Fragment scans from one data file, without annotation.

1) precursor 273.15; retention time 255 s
{58.70/173 59.96/170 68.62/152 91.67/140 104.84/163 165.14/158 218.57/164 220.01/272 221.54/206 273.15/1000}

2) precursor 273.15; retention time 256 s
{68.28/11 273.09/6 273.15/1000 273.20/6 273.22/9}

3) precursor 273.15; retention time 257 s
{50.50/198 50.66/203 52.73/252 54.91/231 64.85/261 69.55/199 70.59/193 87.99/208 220.01/341 222.06/243 273.15/1000}

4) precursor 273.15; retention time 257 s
{220.01/5 273.15/1000 273.22/10}

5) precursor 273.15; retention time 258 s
{68.28/11 273.15/1000 273.20/6 273.22/11}

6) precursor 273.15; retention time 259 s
{273.15/1000}

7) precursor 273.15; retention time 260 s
{54.52/634 69.57/595 111.57/600 187.38/581 220.01/1000 236.26/636 273.14/893}

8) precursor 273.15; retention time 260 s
{273.08/8 273.15/1000 273.22/7 273.23/5}

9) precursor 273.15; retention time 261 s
{52.07/806 52.13/733 53.69/660 56.19/597 58.52/624 69.12/651 84.13/696 155.06/715 166.19/857 273.14/1000}

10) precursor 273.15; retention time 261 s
{273.06/5 273.15/1000 273.22/11}

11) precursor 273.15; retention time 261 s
{81.98/6 95.99/8 164.16/7 273.15/1000}

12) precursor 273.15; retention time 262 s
{75.72/886 81.24/726 88.94/803 107.41/935 124.79/833 134.32/1000 143.99/802 152.02/795 194.03/863 220.00/989 273.15/933}

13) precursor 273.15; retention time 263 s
{273.15/1000}

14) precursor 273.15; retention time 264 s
{98.07/770 99.00/561 119.55/589 121.35/675 198.20/604 206.56/661 220.01/1000}

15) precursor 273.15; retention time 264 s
{273.07/8 273.15/1000}

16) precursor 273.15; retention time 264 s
{72.34/11 94.55/11 132.58/13 197.38/11 199.56/12 217.69/10 231.20/11 273.15/1000 273.18/27}

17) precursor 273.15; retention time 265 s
{50.05/500 50.84/435 58.29/542 67.50/503 70.06/597 76.69/495 82.80/502 98.65/449 190.91/537 205.97/621 220.01/1000 246.62/539}

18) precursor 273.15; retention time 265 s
{217.67/17 273.15/1000}

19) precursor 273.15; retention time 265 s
{62.78/16 74.47/18 75.66/18 89.69/17 158.99/17 187.64/21 211.86/18 220.01/30 249.90/19 273.15/1000 273.18/31}

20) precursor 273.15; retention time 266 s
{51.82/846 156.49/856 220.01/1000}

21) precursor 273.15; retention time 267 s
{99.96/6 135.09/6 217.68/27 273.15/1000}

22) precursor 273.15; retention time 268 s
{55.99/671 65.64/567 103.35/703 162.92/730 164.09/729 185.59/657 205.58/688 220.01/882 220.03/1000}

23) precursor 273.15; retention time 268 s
{217.67/15 273.15/1000}

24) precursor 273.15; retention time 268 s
{50.80/23 71.08/21 97.64/21 106.83/22 150.94/20 164.57/25 220.01/37 220.09/22 243.55/21 273.15/1000}

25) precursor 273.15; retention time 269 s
{217.67/12 273.15/1000}

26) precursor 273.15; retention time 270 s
{217.67/13 273.15/1000 273.22/9}

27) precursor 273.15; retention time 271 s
{52.99/622 61.95/620 68.62/622 69.35/696 78.36/695 81.96/788 104.84/707 128.70/756 220.02/1000 273.11/691}

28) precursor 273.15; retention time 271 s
{217.67/15 273.15/1000}

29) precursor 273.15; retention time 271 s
{52.49/15 138.22/15 154.83/16 157.97/14 181.09/12 220.02/30 273.15/1000}

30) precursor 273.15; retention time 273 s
{52.75/11 61.18/11 114.48/11 210.71/10 217.68/46 223.40/11 273.15/1000}

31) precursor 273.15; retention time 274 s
{55.87/498 58.88/495 59.64/499 63.89/459 73.07/503 87.91/521 105.07/779 119.09/1000 190.74/558 220.00/532 220.03/627}

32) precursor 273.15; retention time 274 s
{64.68/14 65.90/16 68.28/14 84.46/15 112.69/14 119.09/32 133.10/23 135.80/14 138.35/16 161.10/19 194.82/16 194.99/17 202.50/14 217.68/54 219.19/15 273.15/1000 273.18/28}

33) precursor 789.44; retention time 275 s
{87.48/255 153.83/204 176.56/238 208.92/208 217.69/1000 345.77/232 360.59/217 454.37/237 614.41/236 623.94/271}

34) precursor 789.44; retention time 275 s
{68.83/109 77.13/115 95.67/120 148.84/117 185.04/1000 203.31/115 217.69/637 401.23/118 432.80/121 549.71/125 583.40/867 627.39/521}

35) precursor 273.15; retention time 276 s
{63.81/121 73.73/129 96.81/129 118.77/138 119.09/501 120.16/138 190.86/134 220.02/259 273.15/1000}

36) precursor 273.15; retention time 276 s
{76.89/24 97.84/23 111.16/25 119.09/25 133.48/27 166.81/23 213.26/24 267.46/21 270.19/22 273.15/1000}

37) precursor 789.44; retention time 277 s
{68.81/248 70.90/229 71.92/262 84.77/252 95.21/261 99.43/274 127.92/263 217.69/1000 500.53/277}

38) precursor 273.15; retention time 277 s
{54.23/450 56.55/401 60.58/425 62.33/468 65.34/414 68.42/440 68.60/431 71.59/476 81.48/435 101.85/457 131.53/466 195.74/451 220.02/1000}

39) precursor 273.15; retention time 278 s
{51.98/22 76.09/20 99.46/21 105.14/19 108.05/20 138.46/19 179.61/21 181.22/20 207.00/22 220.02/40 273.15/1000 273.18/34}

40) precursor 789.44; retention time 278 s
{59.50/760 84.45/710 109.53/911 111.59/758 153.21/863 220.01/1000 286.62/780 397.58/805 537.41/799 644.20/754}

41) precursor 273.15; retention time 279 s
{61.51/23 123.59/23 182.16/21 182.94/23 184.92/24 185.12/22 220.01/30 273.15/1000 273.18/33}

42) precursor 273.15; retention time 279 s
{53.27/666 53.35/901 55.18/715 55.49/838 81.62/731 95.48/771 200.70/807 220.02/1000 221.99/907}

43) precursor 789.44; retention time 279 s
{55.34/460 130.96/501 132.12/459 142.48/506 185.04/1000 220.03/799 442.63/577 469.49/549 583.39/647}

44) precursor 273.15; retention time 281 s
{55.13/726 57.75/888 72.24/924 80.27/744 174.39/811 212.68/770 220.01/1000}

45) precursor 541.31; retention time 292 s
{56.57/48 70.13/50 73.94/57 81.87/69 103.55/52 124.15/70 144.52/57 149.96/57 215.02/472 242.69/65 432.64/62 523.30/77 541.31/1000}

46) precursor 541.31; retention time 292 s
{50.05/730 52.40/812 71.36/787 106.36/793 110.30/878 139.82/882 150.75/792 154.87/772 434.46/1000}

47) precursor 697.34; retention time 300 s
{185.04/24 201.04/46 245.06/60 363.09/1000 365.10/718 697.34/31}

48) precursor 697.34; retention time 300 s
{143.03/56 185.04/74 201.04/156 203.05/80 245.06/229 363.09/1000 365.11/920}

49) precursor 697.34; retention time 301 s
{56.55/746 74.45/847 74.46/737 106.73/828 128.71/792 129.16/783 177.07/903 250.88/815 314.57/855 429.01/938 595.16/1000}

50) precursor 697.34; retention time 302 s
{143.03/68 185.04/78 201.04/152 203.05/94 216.16/56 245.06/283 363.09/1000 365.05/23 365.11/914 365.16/20}

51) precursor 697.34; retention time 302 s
{57.56/180 88.46/176 93.48/178 119.98/159 133.71/184 147.87/183 216.17/1000 216.19/220 221.11/196 261.05/199 304.25/226 590.97/207}

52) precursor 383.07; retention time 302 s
{51.91/760 66.36/789 93.40/757 112.15/936 220.03/1000 226.34/838 243.95/770}

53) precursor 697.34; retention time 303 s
{201.04/39 216.18/31 245.06/52 363.09/1000 365.11/718 697.34/32}

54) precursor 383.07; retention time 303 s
{64.55/871 67.74/849 70.44/765 71.87/848 89.93/980 161.28/844 225.56/1000 241.73/866 368.04/956}

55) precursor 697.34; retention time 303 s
{80.26/33 85.31/29 95.17/30 135.15/31 143.03/37 185.04/42 201.04/185 203.05/57 220.02/53 245.06/349 358.98/34 363.09/1000 365.11/894 388.06/28}

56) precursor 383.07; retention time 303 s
{50.45/828 67.12/876 74.91/831 100.73/849 118.96/1000 154.98/791 212.47/807 220.02/912 246.02/731}

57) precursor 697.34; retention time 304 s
{245.06/36 363.09/1000 365.10/636}

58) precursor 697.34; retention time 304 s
{53.33/177 56.36/206 58.11/204 59.27/174 70.17/192 76.76/185 78.86/191 81.43/180 118.04/180 129.04/196 140.61/194 216.16/1000 681.74/232}

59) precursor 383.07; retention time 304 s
{56.24/173 63.49/208 110.68/181 111.16/208 166.57/178 216.16/1000 246.66/185 355.13/191 356.45/179}

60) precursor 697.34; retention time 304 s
{69.17/100 87.84/106 100.03/95 130.63/107 170.49/92 216.16/515 245.06/200 287.00/98 363.09/932 365.10/1000}

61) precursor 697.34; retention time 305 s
{89.86/23 101.49/22 129.59/21 201.04/24 285.17/24 304.25/47 363.09/1000 365.11/640 697.35/22}

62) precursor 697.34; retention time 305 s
{52.10/453 71.13/566 75.98/484 86.04/623 96.28/611 112.54/608 133.75/554 218.15/551 220.02/1000 341.83/555 678.10/614}

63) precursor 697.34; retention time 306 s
{58.82/37 72.91/35 73.52/44 90.03/38 136.14/48 167.69/43 238.40/46 304.25/85 342.19/41 363.09/1000 365.11/831 697.34/52}
